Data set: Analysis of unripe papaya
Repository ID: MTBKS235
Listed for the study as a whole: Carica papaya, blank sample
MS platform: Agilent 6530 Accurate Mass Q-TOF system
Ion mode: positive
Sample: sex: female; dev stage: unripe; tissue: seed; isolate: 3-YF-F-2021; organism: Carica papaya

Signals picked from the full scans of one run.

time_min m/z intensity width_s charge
14.88 149.044 1.3e3 21 -
14.90 412.277 2.7e3 6 -
14.96 140.953 1.4e3 19 -
14.96 182.974 1.1e3 3 -
15.01 312.163 3.2e3 5 -
15.01 139.038 2.1e3 4 -
15.03 153.031 1.2e3 15 -
15.04 182.972 1.2e3 6 -
15.08 129.020 1.2e3 5 -
15.13 135.102 1.3e3 2 -
15.14 96.961 1.2e3 26 -
15.15 300.197 1.4e3 9 -
15.15 140.951 1.3e3 5 -
15.16 214.911 1.1e3 3 -
15.17 151.948 1.5e3 13 -
15.20 182.975 1.2e3 3 -
15.20 265.151 1.4e3 4 -
15.23 114.090 1.4e3 34 -
15.28 158.000 1.6e3 14 -
15.28 182.975 1.2e3 1 -
15.31 255.936 1.3e3 3 -
15.32 153.947 1.3e3 8 -
15.33 140.953 1.6e3 6 -
15.34 128.950 1.2e3 15 -
15.35 182.972 1.3e3 6 -
15.36 149.951 2.0e3 9 -
15.36 140.950 1.3e3 2 -
15.37 223.986 1.7e3 24 -
15.40 197.079 2.0e3 5 -
15.40 381.115 1.6e3 5 -
15.40 140.953 1.3e3 8 -
15.43 151.949 1.6e3 7 -
15.43 168.049 3.3e3 21 -
15.44 366.126 1.4e3 2 -
15.45 366.131 1.6e3 4 -
15.47 272.182 1.5e3 4 -
15.47 376.160 1.9e3 2 -
15.47 245.182 1.5e3 1 -
15.48 245.186 1.5e3 5 -
15.48 152.036 1.3e3 31 -
15.49 182.972 1.3e3 3 -
15.50 376.160 2.5e3 2 1
15.52 143.000 2.3e3 63 -
15.54 149.044 1.5e3 31 -
15.55 254.175 1.3e3 4 -
15.58 158.001 1.4e3 8 -
15.59 314.123 1.9e3 2 -
15.59 152.069 3.6e3 4 -
15.60 140.954 1.6e3 16 -
15.60 97.968 1.8e3 58 -
15.61 143.002 2.1e3 3 -
15.61 336.106 1.8e3 3 -
15.61 314.127 1.8e3 2 -
15.61 168.050 2.8e3 41 -
15.61 182.975 1.2e3 3 -
15.62 140.952 1.2e3 2 -
15.63 149.952 2.3e3 53 -
15.63 223.989 1.7e3 15 -
15.63 158.002 1.6e3 22 -
15.64 129.021 1.1e3 8 -
15.65 922.010 1.2e3 13 -
15.67 182.971 1.2e3 2 -
15.68 225.076 2.8e3 4 -
15.68 404.157 2.6e3 2 1
15.68 327.201 1.2e3 6 -
15.68 114.091 2.0e3 18 -
15.69 344.228 3.6e3 10 -
15.69 371.145 2.2e3 4 1
15.71 192.065 2.6e3 4 -
15.71 128.024 1.2e3 59 -
15.72 508.131 1.2e3 6 -
15.75 371.148 3.2e3 1 1
15.75 392.076 1.7e3 5 -
15.76 182.974 1.3e3 3 -
15.77 192.065 3.2e3 5 1
15.77 392.070 1.7e3 3 -
15.77 283.073 1.5e3 4 -
15.78 344.225 1.2e3 3 -
15.80 130.964 1.2e3 6 -
15.84 295.164 1.6e3 5 -
15.85 223.987 1.8e3 30 -
15.85 238.177 1.6e3 6 -
15.86 114.090 1.5e3 9 -
15.87 208.131 1.6e3 5 -
15.89 137.058 1.3e3 4 -
15.90 288.143 2.5e3 4 -
15.90 309.072 1.1e3 6 -
15.91 182.972 1.2e3 7 -
15.91 151.949 1.5e3 31 -
15.92 293.096 1.2e3 5 -
15.95 188.091 1.2e3 3 -
15.95 316.209 2.2e3 5 -
15.96 130.962 1.2e3 8 -
15.97 158.002 1.4e3 4 -
15.97 140.952 1.2e3 16 -
15.98 265.153 1.2e3 2 -
15.99 246.176 3.1e3 4 -
15.99 491.345 2.1e3 6 -
16.00 579.149 2.5e3 5 1
16.02 246.681 1.6e3 4 -
16.03 128.024 1.4e3 15 -
16.03 140.957 1.2e3 2 -
16.09 441.142 1.5e3 2 -
16.11 114.091 1.1e3 17 -
16.11 143.000 2.2e3 10 -
16.13 111.010 2.2e3 38 -
16.13 389.255 1.4e3 5 -
16.13 420.184 1.6e3 2 -
16.13 255.939 1.2e3 4 -
16.14 140.957 1.2e3 2 -
16.14 182.973 1.2e3 9 -
16.15 149.044 2.0e3 21 -
16.16 420.178 1.3e3 2 -
16.16 158.002 1.5e3 8 -
16.17 245.184 3.4e3 4 -
16.18 491.346 2.0e3 5 1
16.18 246.179 3.0e3 5 -
16.20 188.092 1.8e3 12 -
16.22 372.200 2.4e3 5 -
16.24 336.208 1.8e3 6 2
16.26 243.126 1.4e3 4 -
16.27 168.049 2.5e3 10 -
16.27 158.001 1.3e3 4 -
16.28 188.091 1.2e3 12 -
16.30 151.539 2.8e3 2 -
16.30 267.078 1.7e3 3 1
16.30 307.045 1.4e3 7 -
16.30 317.042 2.1e3 8 -
16.30 302.066 1.4e3 4 -
16.30 308.040 1.6e3 8 -
16.31 142.532 1.7e3 3 -
16.31 394.079 1.6e3 5 -
16.31 171.991 2.9e3 7 -
16.31 336.986 1.9e3 7 1
16.32 394.543 1.2e3 5 -
16.32 151.537 2.9e3 5 -
16.32 274.090 1.6e3 7 -
16.32 160.046 1.6e3 7 -
16.33 192.064 2.9e3 6 -
16.33 257.542 1.5e3 2 -
16.33 514.079 1.5e3 4 -
16.33 409.052 1.4e3 6 -
16.33 500.105 1.4e3 4 -
16.33 757.133 2.3e3 4 1
16.33 319.204 2.1e3 5 -
16.33 537.045 1.4e3 4 1
16.33 334.056 1.3e3 6 -
16.33 766.111 2.0e3 4 1
16.33 150.538 1.9e3 7 -
16.33 505.088 1.8e3 4 2
16.33 528.045 1.7e3 6 -
16.33 138.513 1.4e3 6 -
16.34 289.026 3.1e3 6 -
16.34 756.132 2.9e3 4 -
16.34 250.054 2.1e3 6 -
16.34 788.082 1.6e3 5 1
16.34 765.110 1.6e3 5 -
16.34 232.027 1.3e3 2 -
16.34 152.036 3.3e3 7 -
16.35 318.078 2.4e3 6 -
16.35 333.013 2.0e3 7 -
16.35 197.040 1.5e3 8 -
16.35 160.544 1.2e3 6 -
16.35 129.507 1.4e3 5 -
16.35 386.558 1.2e3 6 -
16.36 216.049 2.9e3 8 -
16.36 336.991 1.3e3 2 -
16.36 176.069 1.2e3 8 -
16.37 193.077 1.7e3 6 -
16.39 142.999 1.3e3 1 -
16.39 407.235 1.7e3 5 1
16.40 158.003 1.8e3 10 -
16.42 346.074 1.6e3 5 -
16.42 530.108 1.5e3 5 -
16.43 117.090 1.6e3 9 -
16.44 193.142 3.5e3 39 -
16.44 197.080 1.6e3 5 -
16.45 197.077 1.7e3 2 -
16.45 151.948 1.2e3 7 -
16.47 247.185 1.2e3 7 -
16.49 329.215 1.7e3 6 -
16.50 158.002 1.5e3 3 -
16.53 137.078 3.2e3 6 -
16.53 433.280 1.5e3 6 -
16.58 223.990 1.3e3 2 -
16.58 151.079 1.2e3 3 -
16.59 143.001 2.3e3 26 -
16.62 223.987 1.6e3 12 -
16.62 149.951 2.0e3 62 -
16.63 384.092 1.3e3 5 -
16.64 245.184 2.3e3 5 -
16.65 140.953 1.2e3 8 -
16.66 223.990 1.5e3 3 -
16.67 193.143 2.0e3 11 -
16.67 193.144 2.2e3 4 -
16.69 328.212 2.4e3 4 -
16.69 223.987 1.8e3 31 -
16.70 491.348 2.9e3 5 1
16.77 248.113 2.0e3 4 -
16.78 152.037 1.2e3 9 -
